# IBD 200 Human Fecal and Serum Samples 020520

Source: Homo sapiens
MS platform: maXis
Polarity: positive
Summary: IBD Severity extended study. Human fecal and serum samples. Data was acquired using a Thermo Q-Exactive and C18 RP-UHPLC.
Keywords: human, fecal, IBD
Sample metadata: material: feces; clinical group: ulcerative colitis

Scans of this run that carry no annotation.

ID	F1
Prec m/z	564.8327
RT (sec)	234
# m/z	INTENSITY
87.044	165
89.060	585
131.071	215
133.085	999
155.069	261
177.112	282
199.094	258
201.111	258
217.107	170
239.154	167
261.133	173
271.061	382
305.154	382
327.196	272
331.178	172
349.181	170
393.206	189
437.232	289

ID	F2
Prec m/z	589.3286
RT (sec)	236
# m/z	INTENSITY
87.044	141
89.060	837
90.063	128
113.060	118
133.086	952
166.089	191
177.113	338
201.112	146
217.107	172
239.146	229
287.150	163
305.160	181
331.174	117
393.208	178
437.234	139
481.259	126
586.302	999
586.804	468

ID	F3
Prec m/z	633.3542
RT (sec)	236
# m/z	INTENSITY
89.061	692
133.085	748
175.094	150
221.137	145
243.125	207
261.127	210
327.208	152
349.184	362
393.211	164
437.237	159
449.773	171
622.341	169
630.330	999
630.831	567
631.324	205

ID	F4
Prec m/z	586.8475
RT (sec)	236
# m/z	INTENSITY
87.043	194
89.059	758
111.043	190
133.086	999
134.091	117
177.112	287
217.107	153
239.148	191
243.123	286
261.130	200
269.139	122
331.176	105
375.196	163
376.205	137
393.208	101
437.236	119
558.019	112
578.314	103

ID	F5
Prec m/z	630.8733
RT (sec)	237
# m/z	INTENSITY
89.061	452
133.086	999
177.111	286
261.133	130
287.144	161
327.199	254
349.185	126
375.203	117
415.247	105
437.230	256
519.789	112

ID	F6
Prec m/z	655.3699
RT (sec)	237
# m/z	INTENSITY
133.086	620
177.114	936
261.125	386
305.157	480
331.175	658
349.182	847
419.237	493
437.233	379
589.322	582
608.027	386
608.783	569
652.338	999
652.839	929
653.346	891

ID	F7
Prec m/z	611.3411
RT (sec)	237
# m/z	INTENSITY
89.061	596
133.086	650
155.072	123
177.111	277
199.096	142
217.106	153
243.123	181
261.133	204
283.172	143
305.159	384
331.175	206
349.181	265
393.211	241
437.238	182
600.824	180
608.319	999
608.817	739
609.318	287

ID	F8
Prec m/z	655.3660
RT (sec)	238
# m/z	INTENSITY
89.061	404
133.085	525
177.111	353
217.110	215
252.128	242
261.131	170
305.159	280
349.186	315
393.216	398
394.208	183
437.245	493
481.256	530
644.887	188
652.161	205
652.344	999
652.854	697
653.369	312
653.819	178

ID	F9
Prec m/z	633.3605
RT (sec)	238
# m/z	INTENSITY
87.044	398
89.060	538
133.086	999
177.111	295
199.099	117
206.116	92
217.105	127
219.122	95
221.142	145
225.113	87
243.123	157
287.145	100
437.235	205
508.283	92
622.344	125
630.326	650
630.835	347
631.336	238

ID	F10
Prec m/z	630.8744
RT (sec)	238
# m/z	INTENSITY
89.060	803
113.061	109
133.085	999
177.112	597
221.134	119
243.121	188
261.134	130
287.150	152
305.160	155
327.191	148
331.176	139
349.190	147
371.224	130
375.202	175
393.201	162
437.231	161
525.287	168
622.339	226

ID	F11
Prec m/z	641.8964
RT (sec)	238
# m/z	INTENSITY
89.058	247
133.088	810
177.112	332
178.119	235
207.067	231
221.138	270
239.148	220
305.157	336
309.159	243
327.206	262
437.235	270
525.301	243
611.322	999
611.829	567
612.319	467
619.308	737
619.807	625
620.019	243

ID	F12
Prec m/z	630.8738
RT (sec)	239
# m/z	INTENSITY
87.044	168
89.061	928
133.086	999
134.091	143
155.072	97
177.113	356
217.109	169
239.144	152
243.121	152
287.151	126
305.158	264
327.201	111
349.184	179
375.199	105
393.216	182
437.234	188
481.264	106
622.344	179

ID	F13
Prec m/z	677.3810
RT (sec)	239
# m/z	INTENSITY
89.063	254
132.082	251
133.087	999
177.111	451
261.134	334
287.148	233
305.156	519
306.155	229
349.181	516
371.231	211
393.202	462
419.224	258
437.230	465
481.264	283
525.289	345
674.357	963
674.867	861
675.353	309

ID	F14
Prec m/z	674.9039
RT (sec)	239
# m/z	INTENSITY
89.061	569
131.071	274
133.085	999
177.111	466
261.130	284
305.171	270
339.680	210
349.185	700
419.225	448
481.260	466
503.274	228
525.294	341
639.807	203
666.383	235

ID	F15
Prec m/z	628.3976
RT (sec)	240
# m/z	INTENSITY
89.060	999
124.081	245
133.087	680
177.113	719
205.102	322
230.114	294
239.151	350
243.124	266
261.130	270
287.149	379
305.159	873
349.183	722
393.207	407
437.234	519
525.291	326
611.357	309
622.344	393
625.038	852

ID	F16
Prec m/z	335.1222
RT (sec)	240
# m/z	INTENSITY
139.054	14
169.076	68
170.084	999
171.087	129
172.091	11
184.087	22
202.074	96
203.078	11
232.099	19
233.108	37
260.095	18
261.103	37
289.109	316
290.111	53
317.104	709
318.107	119
319.107	21

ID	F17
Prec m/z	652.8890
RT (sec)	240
# m/z	INTENSITY
89.059	333
133.086	999
177.113	517
243.120	170
261.123	129
283.177	325
287.143	135
305.159	220
375.197	145
393.214	157
437.225	226
481.258	174
525.291	131
592.389	165
593.396	142
644.356	167
644.867	313
650.170	120

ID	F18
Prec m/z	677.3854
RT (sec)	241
# m/z	INTENSITY
89.060	958
133.086	999
177.114	366
195.097	162
217.107	155
261.130	231
265.162	164
283.176	273
287.157	240
305.165	178
327.202	209
393.205	257
525.289	169
653.314	145
663.336	197
666.392	140
674.358	623
674.863	292

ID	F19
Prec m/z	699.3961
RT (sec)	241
# m/z	INTENSITY
89.060	351
133.086	540
177.112	523
199.093	199
345.020	219
349.182	692
375.205	317
393.213	202
437.235	260
525.289	280
596.867	192
644.010	999
696.369	320
696.871	216
697.360	429

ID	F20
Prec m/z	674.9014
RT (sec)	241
# m/z	INTENSITY
89.060	828
133.085	999
177.113	329
203.057	120
217.101	169
239.155	150
243.119	154
261.131	236
305.157	133
327.198	164
331.176	196
349.188	177
371.229	173
463.250	169
470.956	145
481.257	120
666.374	348

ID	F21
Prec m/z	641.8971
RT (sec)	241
# m/z	INTENSITY
133.086	999
166.092	324
195.118	284
199.094	220
261.129	199
262.150	278
305.161	330
331.185	244
393.210	489
393.726	195
394.213	208
415.253	345
481.259	202
484.955	195
503.276	315
526.297	211
602.023	532
619.305	205

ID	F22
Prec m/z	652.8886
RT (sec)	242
# m/z	INTENSITY
89.060	700
133.086	999
175.096	157
177.112	224
217.106	132
239.152	151
243.118	137
261.135	118
305.159	116
327.198	104
331.180	184
349.185	125
393.203	141
437.237	101
481.269	179
592.383	119
644.859	129
650.164	142

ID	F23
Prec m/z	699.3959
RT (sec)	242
# m/z	INTENSITY
89.061	435
133.085	999
177.111	262
195.127	175
221.137	181
243.119	272
287.151	138
305.156	130
338.745	167
349.177	128
419.219	251
437.229	169
481.269	148
644.010	346
688.377	397
696.373	208
696.870	649
697.359	342

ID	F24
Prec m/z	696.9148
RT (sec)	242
# m/z	INTENSITY
89.060	401
133.085	394
155.070	146
177.113	999
195.120	157
201.113	170
221.137	215
239.145	190
263.154	132
283.177	152
375.201	128
393.213	166
437.231	197
481.260	164
551.300	130
552.942	134
663.349	211

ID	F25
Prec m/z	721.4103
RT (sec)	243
# m/z	INTENSITY
87.042	324
89.059	999
133.086	888
177.113	407
349.185	413
437.279	396
481.262	569
622.035	346
655.352	653
680.133	318
710.904	396
718.407	530
719.904	396

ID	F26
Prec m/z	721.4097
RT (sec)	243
# m/z	INTENSITY
133.085	999
177.110	456
261.129	275
283.182	305
305.153	198
437.240	261
715.357	204
718.393	268
718.886	506
719.381	305

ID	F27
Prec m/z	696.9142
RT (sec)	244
# m/z	INTENSITY
133.086	999
175.094	127
177.114	172
178.117	133
239.150	123
252.124	118
261.137	147
305.157	189
327.199	145
331.175	155
349.181	271
350.192	134
375.198	122
419.222	106
437.236	264
463.247	127
688.384	108
688.883	143

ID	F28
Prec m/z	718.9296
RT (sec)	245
# m/z	INTENSITY
87.046	329
89.061	555
133.085	926
177.113	999
195.119	193
217.102	362
261.135	229
331.179	252
375.207	193
393.210	335
415.249	305
424.249	189
437.227	432
479.254	232
481.256	325
710.392	259

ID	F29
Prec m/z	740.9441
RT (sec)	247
# m/z	INTENSITY
87.043	276
89.060	489
133.087	999
175.099	222
177.113	234
239.151	176
327.205	240
349.182	176
438.244	182
551.318	173
617.654	185
730.957	197
732.419	255

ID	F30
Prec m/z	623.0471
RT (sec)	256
# m/z	INTENSITY
125.992	42
269.939	48
289.943	51
331.954	108
351.962	86
353.955	60
393.970	166
413.978	111
415.971	133
455.990	214
457.983	78
475.993	164
477.991	391
478.993	49
540.007	999
541.010	120
558.016	338

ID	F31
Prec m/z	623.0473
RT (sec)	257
# m/z	INTENSITY
331.955	109
351.960	74
393.971	175
395.969	46
413.976	106
415.973	128
455.989	169
457.987	74
475.992	181
477.990	352
478.981	46
540.008	999
541.010	117
558.016	381

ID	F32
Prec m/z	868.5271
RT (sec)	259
# m/z	INTENSITY
253.141	733
498.363	710
748.746	699
866.482	999

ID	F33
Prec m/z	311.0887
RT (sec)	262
# m/z	INTENSITY
65.039	63
92.050	722
93.053	95
108.045	999
109.047	97
124.050	42
125.059	59
141.054	183
154.061	215
155.069	85
156.012	287
156.077	976
157.078	104
172.048	43
173.058	206
174.058	36
230.082	40
245.100	81

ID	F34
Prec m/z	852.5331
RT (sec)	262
# m/z	INTENSITY
508.904	999

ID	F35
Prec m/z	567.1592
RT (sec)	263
# m/z	INTENSITY
363.111	50
364.119	114
392.129	189
485.165	130
486.172	78
549.135	999
550.132	267
551.130	62

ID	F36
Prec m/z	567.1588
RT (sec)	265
# m/z	INTENSITY
189.047	31
364.137	43
365.155	31
392.125	234
393.128	153
424.114	128
470.786	32
485.172	69
486.171	74
549.136	999
550.136	458
551.135	100

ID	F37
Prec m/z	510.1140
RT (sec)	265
# m/z	INTENSITY
94.051	187
129.075	47
168.070	67
170.085	54
184.086	201
185.092	111
234.047	514
235.048	86
236.041	62
249.057	999
250.062	135
260.120	351
261.118	102
266.032	111
267.037	84
276.114	64
340.078	69
378.844	55

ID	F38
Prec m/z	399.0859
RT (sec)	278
# m/z	INTENSITY
91.019	102
94.052	143
119.013	434
139.055	59
147.019	218
165.029	159
167.059	96
168.062	62
169.076	617
170.082	137
183.079	109
195.054	80
223.051	208
224.056	58
315.089	69
317.103	999
318.106	226
381.066	73

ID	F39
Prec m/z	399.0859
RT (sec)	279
# m/z	INTENSITY
91.017	61
93.034	58
94.053	194
119.012	564
120.015	56
139.055	177
147.019	195
165.028	170
169.076	532
170.081	100
183.076	87
223.049	242
224.059	50
261.107	75
315.083	61
317.102	999
318.104	202
381.065	72

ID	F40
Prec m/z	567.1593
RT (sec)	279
# m/z	INTENSITY
102.067	21
177.113	18
209.075	28
261.112	163
262.119	233
263.127	69
321.112	19
338.152	26
429.172	20
457.173	34
458.172	20
485.172	216
486.168	79
549.135	999
550.136	425
551.137	63
552.144	36

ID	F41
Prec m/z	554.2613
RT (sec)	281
# m/z	INTENSITY
80.055	133
89.059	96
133.088	118
177.113	99
237.107	125
413.279	120
484.243	155
500.210	125
502.260	107
518.228	357
519.228	194
520.272	170
536.235	999
537.241	485
538.248	144
539.282	114

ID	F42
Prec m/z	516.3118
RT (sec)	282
# m/z	INTENSITY
126.022	580
159.116	142
185.133	125
199.148	181
208.064	324
209.131	232
211.147	113
213.164	263
227.144	379
227.180	212
229.158	96
241.193	94
295.243	97
319.242	394
337.253	873
338.255	205
462.268	999
463.269	358

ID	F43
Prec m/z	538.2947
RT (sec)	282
# m/z	INTENSITY
89.059	73
148.004	999
150.000	37
337.252	135
359.232	104
377.245	111
395.257	376
396.261	111
413.267	382
414.269	174
464.275	38
484.250	470
485.252	239
486.240	92
502.258	334
503.262	103
520.268	154
521.267	61

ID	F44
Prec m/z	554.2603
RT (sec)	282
# m/z	INTENSITY
102.066	94
107.087	110
123.045	91
124.084	95
148.003	147
166.089	116
392.095	103
472.960	92
502.259	194
503.260	97
518.227	147
520.268	113
536.238	999
537.242	277
538.269	133

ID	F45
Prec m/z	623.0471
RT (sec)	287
# m/z	INTENSITY
289.944	49
331.953	80
351.962	59
353.955	39
373.965	44
393.970	188
413.978	100
415.973	119
455.988	171
457.981	51
475.995	146
477.989	405
478.985	70
540.007	999
541.009	112
558.016	255

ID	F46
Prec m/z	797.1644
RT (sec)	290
# m/z	INTENSITY
317.104	11
335.114	16
381.065	216
382.069	46
383.063	15
399.076	999
400.078	219
401.075	71
402.077	10

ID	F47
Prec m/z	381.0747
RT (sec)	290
# m/z	INTENSITY
91.019	172
94.052	414
119.013	999
139.053	232
147.018	483
157.077	145
167.059	95
168.066	205
169.075	158
185.072	90
186.051	85
213.067	171
223.050	450
239.045	176
241.060	158
257.057	159
317.101	110
381.072	97

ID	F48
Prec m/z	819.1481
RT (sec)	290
# m/z	INTENSITY
89.062	23
317.101	27
381.064	230
382.068	127
383.061	31
399.075	999
400.078	222
401.077	86
402.084	21
403.048	95
421.059	758
422.061	207
423.057	65
437.026	101
438.028	31
455.033	192
456.036	71
473.042	48

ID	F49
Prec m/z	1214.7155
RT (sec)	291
# m/z	INTENSITY
399.076	999
400.076	298
401.074	96
402.074	16
421.058	442
422.064	79
423.057	26
819.125	70
820.127	36
822.121	15
835.112	27
853.115	16

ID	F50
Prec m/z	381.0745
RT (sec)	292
# m/z	INTENSITY
91.017	152
92.023	73
94.053	375
119.013	999
139.054	151
147.020	391
157.076	76
165.033	134
169.075	102
170.081	94
185.074	114
186.053	89
223.051	139
239.045	153
241.062	100
242.062	73
257.056	180
259.085	82

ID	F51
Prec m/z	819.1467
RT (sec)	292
# m/z	INTENSITY
133.086	34
335.120	22
381.065	321
382.070	48
399.077	848
400.081	276
401.073	77
403.048	111
404.047	45
421.057	999
422.061	248
423.053	87
437.023	86
438.017	37
455.031	210
456.040	71
457.047	27
473.045	49

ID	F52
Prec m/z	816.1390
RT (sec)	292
# m/z	INTENSITY
89.060	15
381.068	31
399.075	613
400.080	89
401.077	51
403.041	21
421.058	999
422.061	160
423.060	23
437.018	16
439.070	47
455.030	19
473.039	15

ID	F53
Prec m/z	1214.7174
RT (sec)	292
# m/z	INTENSITY
399.077	952
400.081	263
401.081	66
421.059	999
422.059	229
423.053	41
819.122	138
820.125	79
835.099	31

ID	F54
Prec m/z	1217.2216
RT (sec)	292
# m/z	INTENSITY
399.075	965
400.079	237
401.073	176
421.057	999
422.058	272
423.057	73
439.078	43
819.139	110
820.129	88
821.122	46
835.103	28
837.125	32

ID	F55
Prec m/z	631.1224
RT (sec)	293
# m/z	INTENSITY
89.060	65
95.059	46
124.080	43
133.087	70
391.119	999
392.122	317
393.127	41
409.129	296
410.132	56
455.080	45
473.094	60
474.096	35
485.171	370
486.174	160
549.132	197
550.134	79
567.146	39
613.100	77

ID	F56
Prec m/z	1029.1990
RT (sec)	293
# m/z	INTENSITY
381.076	16
399.078	329
400.082	55
401.081	33
421.060	66
443.037	33
549.135	25
567.146	29
631.107	999
632.109	338
633.107	155
634.112	43

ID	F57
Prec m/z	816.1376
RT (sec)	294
# m/z	INTENSITY
102.067	34
124.081	29
146.092	22
193.088	25
381.064	31
389.268	28
399.077	414
400.080	137
402.084	25
407.274	47
421.057	999
422.062	202
423.067	71

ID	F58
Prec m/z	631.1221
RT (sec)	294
# m/z	INTENSITY
78.034	23
89.060	38
95.061	56
365.143	25
391.120	999
392.122	293
393.127	34
409.130	295
410.134	101
455.084	32
473.094	64
485.172	314
486.174	138
549.132	195
550.139	73
551.141	24
567.146	43
613.093	50

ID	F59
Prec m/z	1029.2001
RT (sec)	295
# m/z	INTENSITY
399.078	466
400.081	37
401.067	61
421.052	52
443.041	32
613.107	35
631.107	999
632.109	373
633.097	128
634.114	55

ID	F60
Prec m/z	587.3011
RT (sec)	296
# m/z	INTENSITY
177.115	86
223.091	59
344.178	109
346.195	83
360.208	268
361.206	83
381.061	62
390.181	250
403.195	115
404.194	135
419.220	188
420.221	64
445.204	66
462.201	999
463.209	573
464.209	118
465.218	102
558.014	83

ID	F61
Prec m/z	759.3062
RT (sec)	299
# m/z	INTENSITY
124.079	34
237.104	37
279.118	41
297.124	258
298.136	39
440.191	32
455.145	31
473.150	93
523.239	41
565.231	32
583.257	999
584.259	395
585.263	65
625.263	41
666.261	34
741.279	204
742.286	147

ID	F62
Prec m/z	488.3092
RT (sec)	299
# m/z	INTENSITY
137.061	396
197.085	402
209.075	437
413.264	999
414.269	541
470.288	583
486.281	687

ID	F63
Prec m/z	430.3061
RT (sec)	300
# m/z	INTENSITY
119.085	398
131.086	272
133.101	281
145.101	296
147.117	408
157.100	343
158.082	334
159.117	460
171.118	266
199.147	294
209.132	494
211.146	373
213.164	318
227.144	474
227.179	318
319.241	626
337.252	999
412.284	749

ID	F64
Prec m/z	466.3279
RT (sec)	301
# m/z	INTENSITY
76.040	152
107.085	151
145.101	141
157.102	155
158.081	301
159.117	228
199.149	346
209.133	388
211.148	247
213.164	360
225.165	183
227.144	372
227.179	251
319.242	478
337.253	999
338.255	288
412.283	836
413.289	267

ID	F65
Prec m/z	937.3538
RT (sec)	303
# m/z	INTENSITY
299.140	336
300.143	73
301.151	55
457.156	60
475.171	999
476.177	214
477.177	129
488.296	35
761.312	61
937.343	47

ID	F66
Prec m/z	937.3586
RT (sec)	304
# m/z	INTENSITY
299.137	203
463.171	52
475.169	999
476.176	197

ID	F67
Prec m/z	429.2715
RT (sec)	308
# m/z	INTENSITY
161.134	873
197.137	747
353.245	999
354.249	610
427.216	757

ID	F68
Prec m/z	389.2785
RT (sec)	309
# m/z	INTENSITY
105.071	462
107.085	399
121.101	364
133.101	449
143.085	585
145.102	617
157.101	627
159.117	554
171.116	367
183.117	482
185.133	453
197.133	531
209.132	471
225.164	411
227.145	411
317.227	396
335.237	999
353.249	881

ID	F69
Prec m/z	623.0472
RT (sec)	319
# m/z	INTENSITY
289.942	40
290.927	43
291.940	57
331.956	76
351.962	46
393.970	148
413.977	111
415.972	109
455.990	185
457.984	55
475.993	157
477.992	313
478.995	49
540.005	999
541.010	84
558.015	364

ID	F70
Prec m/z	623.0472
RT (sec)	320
# m/z	INTENSITY
289.942	68
331.953	72
351.960	64
353.955	59
393.971	175
413.978	147
415.974	140
455.988	198
457.981	41
475.994	174
477.989	439
478.988	45
540.006	999
541.008	122
558.016	337

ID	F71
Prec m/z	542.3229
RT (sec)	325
# m/z	INTENSITY
136.039	90
162.112	266
199.149	114
209.131	98
225.162	97
227.144	293
235.146	123
236.093	113
253.157	128
275.181	89
317.228	315
335.236	999
336.240	214
353.248	535
354.254	92
488.282	294
506.290	182
524.297	124

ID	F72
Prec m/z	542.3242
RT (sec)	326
# m/z	INTENSITY
199.147	128
209.136	95
213.164	118
243.137	149
253.160	258
307.242	124
317.228	280
318.227	106
335.237	999
336.239	261
353.246	639
354.252	159
355.267	109
371.256	147
488.276	269
505.199	99
506.286	241
524.302	116

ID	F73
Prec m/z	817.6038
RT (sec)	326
# m/z	INTENSITY
245.154	16
319.242	15
337.253	41
338.258	12
355.263	999
356.267	278
357.270	36
371.258	23
373.274	960
374.278	290
375.282	33
391.284	39
392.286	11
799.574	10

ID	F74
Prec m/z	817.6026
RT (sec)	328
# m/z	INTENSITY
245.155	17
319.245	11
337.253	32
338.259	12
355.263	999
356.267	276
357.270	39
371.258	13
373.274	899
374.278	242
375.280	37
391.285	46
392.286	15
799.572	11
